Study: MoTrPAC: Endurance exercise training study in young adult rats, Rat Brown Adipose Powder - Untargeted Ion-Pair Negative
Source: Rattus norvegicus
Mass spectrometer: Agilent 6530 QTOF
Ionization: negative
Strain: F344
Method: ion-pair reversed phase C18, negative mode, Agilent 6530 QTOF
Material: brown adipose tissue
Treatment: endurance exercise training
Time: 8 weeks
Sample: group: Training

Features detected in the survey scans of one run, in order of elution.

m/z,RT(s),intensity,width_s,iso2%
383.222,914,3.2e3,5,-
1069.665,914,3.1e3,4,-
623.321,914,3.1e3,5,-
158.119,914,3.1e3,5,-
733.227,914,2.6e3,4,-
777.294,914,2.5e3,4,-
838.406,914,2.5e3,6,-
464.341,914,2.3e3,6,-
568.325,914,2.2e3,8,-
433.271,914,2.2e3,4,-
585.305,915,9.3e3,7,-
753.291,915,6.9e3,5,-
687.384,915,6.4e3,6,-
838.270,915,5.9e3,4,-
469.285,915,4.0e3,5,-
665.341,915,4.0e3,4,-
684.409,915,4.0e3,4,-
1126.611,915,3.8e3,7,-
662.371,915,3.6e3,3,-
923.246,915,3.3e3,5,-
973.627,916,8.0e3,4,19
460.284,916,6.4e3,5,-
622.236,916,5.3e3,3,-
1163.648,916,4.6e3,4,-
1041.633,916,4.4e3,7,-
375.251,916,3.9e3,5,-
707.212,916,3.4e3,4,-
796.550,916,3.2e3,5,-
1022.668,916,2.8e3,5,-
1102.670,916,2.8e3,5,108
482.336,916,2.3e3,4,-
528.312,917,1.1e4,4,43
1032.589,917,9.8e3,4,20
534.282,917,9.5e3,6,-
1075.693,917,3.9e3,5,-
515.275,917,3.7e3,5,-
956.662,917,3.6e3,4,-
521.310,917,2.7e3,6,-
953.682,917,2.6e3,5,-
1023.656,917,2.5e3,7,-
792.486,917,2.3e3,8,-
513.312,917,2.3e3,4,-
481.316,918,9.0e3,5,-
359.221,918,8.0e3,5,-
362.195,918,7.6e3,6,-
528.474,918,3.4e3,13,-
905.566,918,3.3e3,5,-
385.271,918,3.1e3,5,-
664.417,918,2.6e3,8,-
854.553,918,2.4e3,4,-
353.217,918,2.3e3,9,-
1134.657,919,1.0e4,6,26
455.411,919,7.5e3,4,-
1131.680,919,7.1e3,6,21
143.992,919,5.7e3,13,-
382.297,919,4.5e3,5,-
806.502,919,4.4e3,9,-
721.328,919,4.1e3,8,-
437.292,919,4.1e3,4,-
804.538,919,3.8e3,5,-
718.353,919,3.4e3,8,-
527.409,919,2.1e3,4,-
807.509,920,4.6e3,7,-
820.517,920,3.6e3,8,29
477.393,920,3.1e3,4,-
410.241,920,2.7e3,6,-
391.209,920,2.1e3,4,-
950.387,921,1.0e4,6,20
472.233,921,7.0e3,6,-
581.478,921,6.3e3,4,-
982.671,921,6.2e3,5,-
424.344,921,5.1e3,5,-
979.697,921,4.7e3,5,-
502.375,921,4.3e3,6,-
724.302,921,2.7e3,11,-
1114.653,921,2.5e3,5,-
1130.646,921,2.5e3,5,-
299.259,921,2.1e3,5,-
1004.338,922,8.1e3,8,18
897.230,922,7.5e3,11,-
351.221,922,7.2e3,5,-
1067.650,922,6.2e3,5,21
487.340,922,5.5e3,6,-
569.347,922,4.5e3,8,-
401.266,922,3.9e3,4,-
1152.626,922,3.4e3,5,-
1094.650,922,3.3e3,4,-
742.272,922,2.9e3,5,-
570.341,922,2.5e3,8,-
321.211,923,8.5e3,5,-
485.283,923,6.9e3,5,-
982.208,923,4.0e3,11,-
283.264,923,4.0e3,38,-
684.300,923,3.2e3,5,-
704.298,923,3.1e3,5,-
1058.604,924,1.2e4,6,22
733.227,924,9.9e3,7,-
966.641,924,5.9e3,4,-
1143.582,924,5.5e3,5,23
818.204,924,5.3e3,8,-
645.277,924,4.0e3,4,-
381.247,924,2.9e3,12,-
547.323,924,2.3e3,6,-
363.221,924,2.2e3,7,-
1084.620,925,1.1e4,5,23
1030.353,925,1.0e4,9,23
541.290,925,5.6e3,7,-
979.578,925,5.6e3,4,-
1075.693,925,5.6e3,6,-
609.355,925,3.9e3,7,-
1071.683,925,3.0e3,7,-
561.357,925,2.9e3,36,-
1064.555,925,2.5e3,4,-
662.366,926,9.5e3,6,-
1189.661,926,8.7e3,5,20
1163.646,926,8.3e3,7,23
1169.597,926,5.5e3,6,-
506.327,926,5.1e3,6,-
1101.710,926,4.6e3,4,-
498.247,926,3.1e3,7,-
613.288,926,2.9e3,5,-
903.181,926,2.8e3,7,-
715.371,926,2.6e3,5,-
606.376,926,2.5e3,6,-
774.565,927,1.2e4,4,-
748.549,927,5.4e3,6,-
633.353,927,4.5e3,6,-
435.252,927,4.3e3,7,-
630.376,927,2.6e3,10,-
832.516,927,2.3e3,7,-
988.158,927,2.3e3,7,-
338.195,928,1.0e4,7,-
923.247,928,9.8e3,6,-
395.248,928,7.5e3,7,-
1008.222,928,6.0e3,5,-
1093.200,928,3.9e3,5,-
507.441,928,3.3e3,5,-
1178.180,928,2.6e3,5,-
417.223,928,2.2e3,7,-
655.473,929,8.7e3,5,-
677.455,929,7.8e3,4,-
511.305,929,6.9e3,5,-
315.233,929,5.3e3,5,-
603.439,929,3.6e3,4,-
571.854,929,3.5e3,5,-
656.832,929,3.3e3,4,-
1067.185,929,3.0e3,6,-
509.147,929,2.8e3,4,-
457.401,929,2.1e3,8,-
1052.335,929,2.1e3,11,-
283.259,930,4.9e3,4,-
494.213,930,3.7e3,5,-
382.245,930,2.9e3,6,-
445.238,930,2.8e3,4,-
491.238,930,2.2e3,5,-
730.313,930,2.2e3,4,-
1120.667,931,9.6e3,6,24
439.275,931,6.5e3,7,-
1179.630,931,5.2e3,6,25
949.541,931,4.0e3,4,-
241.218,932,1.1e4,5,-
766.301,932,5.4e3,6,-
763.328,932,3.9e3,4,-
640.345,932,2.9e3,6,-
1058.594,933,8.2e3,4,-
743.446,933,8.1e3,7,-
518.286,933,5.9e3,5,-
576.354,933,5.1e3,6,-
1143.570,933,4.4e3,5,-
483.302,933,4.3e3,5,-
499.281,933,4.2e3,6,-
740.472,933,4.0e3,6,-
307.264,933,3.1e3,6,-
598.335,933,2.6e3,8,-
931.614,933,2.4e3,6,-
654.363,933,2.2e3,10,-
62.987,933,2.1e3,32,-
1024.207,934,9.7e3,7,13
606.239,934,9.7e3,7,-
925.541,934,6.8e3,4,-
1109.185,934,5.6e3,8,-
1194.161,934,3.5e3,7,-
527.328,934,2.9e3,5,-
725.390,934,2.6e3,5,-
424.390,934,2.4e3,5,-
798.565,935,1.0e4,5,-
782.570,935,9.0e3,5,-
691.216,935,6.8e3,7,-
824.583,935,6.2e3,6,-
504.310,935,6.2e3,6,-
467.239,935,5.8e3,5,-
776.193,935,4.7e3,6,-
626.309,935,4.0e3,6,-
861.171,935,3.4e3,5,-
946.148,935,2.2e3,6,-
470.214,936,9.0e3,5,-
485.145,936,5.9e3,5,-
711.283,936,4.6e3,5,-
714.434,936,3.8e3,4,-
796.258,936,3.8e3,5,-
881.236,936,3.0e3,5,-
487.141,936,2.6e3,4,-
625.337,936,2.3e3,5,-
489.275,936,2.1e3,5,-
606.378,937,5.9e3,6,-
812.582,937,5.8e3,5,-
716.238,937,5.7e3,5,-
358.297,937,5.2e3,5,-
708.396,937,4.6e3,8,-
737.487,937,4.5e3,5,-
594.344,937,3.8e3,5,-
551.275,937,3.1e3,6,-
886.195,937,2.8e3,5,-
132.924,937,2.7e3,31,-
605.455,938,1.1e4,4,-
631.259,938,7.0e3,6,-
475.246,938,5.8e3,4,-
801.216,938,4.0e3,5,-
560.225,938,2.7e3,3,-
520.314,938,2.7e3,6,-
682.393,938,2.7e3,8,-
971.171,938,2.6e3,5,-
699.385,938,2.5e3,6,-
1033.648,938,2.1e3,4,-
656.315,939,1.2e4,7,-
741.291,939,7.6e3,7,-
911.246,939,6.8e3,7,-
996.224,939,4.7e3,8,-
1081.203,939,4.3e3,7,-
546.285,939,3.8e3,7,-
475.284,939,3.3e3,4,-
650.369,939,3.2e3,11,-
402.298,939,3.1e3,66,-
547.278,940,1.1e4,6,-
826.269,940,1.0e4,7,13
632.257,940,7.3e3,7,-
717.234,940,6.8e3,6,-
130.944,940,6.2e3,35,-
800.581,940,4.7e3,5,-
802.210,940,4.7e3,6,-
887.189,940,4.1e3,6,-
528.216,940,4.0e3,6,-
972.167,940,3.6e3,6,-
870.580,940,3.4e3,5,-
1166.177,940,2.8e3,8,-
534.165,940,2.8e3,5,-
873.558,940,2.7e3,5,-
758.571,940,2.4e3,6,-
653.340,940,2.4e3,7,-
1057.144,940,2.3e3,6,-
666.432,941,1.2e4,5,12
461.144,941,1.1e4,6,42
883.677,941,1.1e4,4,23
449.188,941,8.7e3,7,-
774.566,941,8.5e3,6,17
609.524,941,5.6e3,7,-
765.274,941,5.4e3,6,-
850.251,941,4.8e3,6,-
935.229,941,3.4e3,6,-
748.438,941,3.1e3,4,-
531.192,941,3.0e3,6,-
745.456,941,2.6e3,5,-
965.680,941,2.6e3,4,-
525.243,941,2.3e3,5,-
677.322,941,2.1e3,4,-
567.342,942,5.4e3,7,-
571.854,943,1.0e4,22,-
741.809,943,9.4e3,10,-
656.832,943,8.8e3,21,-
416.284,943,4.3e3,5,-
931.509,943,2.9e3,4,-
564.364,943,2.6e3,11,-
438.298,943,2.5e3,4,-
631.471,944,9.6e3,4,-
714.265,944,7.1e3,5,-
711.288,944,5.4e3,5,-
316.921,944,4.3e3,22,-
253.218,944,3.5e3,5,-
626.348,944,3.1e3,5,-
384.312,945,6.8e3,5,-
650.264,945,6.1e3,6,-
810.599,945,5.0e3,23,-
735.242,945,4.5e3,5,-
802.597,945,4.2e3,6,-
820.219,945,3.2e3,5,-
628.322,945,2.8e3,6,-
791.289,945,2.8e3,6,-
499.204,945,2.7e3,5,-
495.302,945,2.5e3,28,-
713.297,945,2.5e3,6,-
905.196,945,2.4e3,5,-
798.276,945,2.2e3,6,-
883.251,945,2.1e3,6,-
565.288,946,1.0e4,6,-
540.366,946,9.6e3,7,-
681.487,946,7.0e3,4,-
450.299,946,6.4e3,7,-
706.312,946,5.7e3,6,-
496.229,946,3.9e3,4,-
659.505,946,3.4e3,4,-
511.159,946,3.1e3,4,-
1066.705,946,2.6e3,4,-
493.256,946,2.4e3,5,-
562.314,946,2.3e3,5,-
1180.195,947,7.5e3,11,20
698.289,947,5.5e3,5,-
1003.672,947,4.0e3,5,-
508.340,947,3.2e3,5,-
834.533,947,2.9e3,6,-
664.382,948,1.1e4,4,-
667.355,948,1.0e4,6,-
1193.694,948,9.4e3,6,26
396.147,948,3.3e3,34,-
352.245,948,2.6e3,32,-
665.382,948,2.3e3,9,-
848.550,948,2.3e3,6,-
431.313,949,3.1e3,5,-
349.237,949,2.7e3,5,-
710.424,949,2.4e3,7,-
352.210,949,2.1e3,5,-
974.385,950,4.8e3,5,-
893.494,950,2.7e3,5,-
727.593,950,2.7e3,33,-
313.169,950,2.4e3,20,-
486.876,951,9.6e3,22,-
494.300,951,5.3e3,72,-
566.382,951,4.9e3,8,-
613.336,951,4.2e3,6,-
410.162,951,3.1e3,26,-
506.327,951,2.7e3,5,-
1059.363,951,2.4e3,6,-
996.742,952,5.7e3,8,-
530.327,952,2.1e3,5,-
695.349,952,2.1e3,6,-
715.416,953,8.6e3,5,10
826.786,953,8.3e3,8,-
401.899,953,7.7e3,23,-
610.373,953,7.1e3,7,-
611.372,953,6.6e3,6,-
911.764,953,5.6e3,8,-
1081.718,953,4.8e3,8,-
712.440,953,3.8e3,6,-
596.352,953,3.7e3,6,-
231.943,953,3.7e3,23,-
755.445,953,3.3e3,7,-
317.248,953,3.3e3,6,-
800.391,953,2.8e3,5,-
701.401,953,2.6e3,6,-
868.062,953,2.4e3,7,-
403.285,954,5.6e3,5,-
250.145,954,4.4e3,6,-
1166.695,954,3.4e3,8,-
978.419,954,3.2e3,5,-
829.265,955,1.1e4,4,-
1032.369,955,1.1e4,6,15
914.243,955,7.4e3,4,-
999.220,955,6.8e3,4,-
1084.198,955,6.1e3,4,-
1054.351,955,3.2e3,6,-
488.320,955,2.5e3,10,-
387.252,956,1.1e4,6,-
489.355,956,9.2e3,5,-
905.198,956,7.4e3,4,-
990.176,956,5.9e3,4,-
1075.153,956,4.9e3,4,-
161.094,956,4.5e3,6,-
205.083,956,4.0e3,6,-
979.716,956,3.9e3,4,-
491.319,956,3.8e3,7,-
732.616,956,3.3e3,6,-
572.355,956,2.4e3,4,-
545.284,956,2.4e3,27,-
970.672,957,1.2e4,4,-
983.609,957,7.2e3,3,-
647.291,957,4.3e3,5,-
992.653,957,4.2e3,4,-
426.359,957,3.6e3,6,-
1182.673,957,3.3e3,6,-
1097.697,957,3.3e3,6,-
457.329,957,2.8e3,5,-
543.306,958,9.7e3,5,-
1075.714,958,7.9e3,6,23
1173.627,958,7.1e3,4,-
644.318,958,3.6e3,7,-
1012.717,959,3.2e3,5,-
1085.675,959,3.0e3,4,-
1009.742,959,2.4e3,5,-
465.322,959,2.2e3,5,-
1190.719,960,1.0e4,6,26
1187.744,960,7.3e3,5,30
143.991,960,5.7e3,13,-
835.549,960,5.6e3,6,18
749.358,960,5.0e3,9,-
746.384,960,4.8e3,6,-
500.263,960,3.7e3,8,-
559.337,960,2.4e3,5,-
789.444,961,5.5e3,5,-
437.267,961,5.1e3,8,-
834.532,961,4.4e3,14,-
309.280,961,4.0e3,6,-
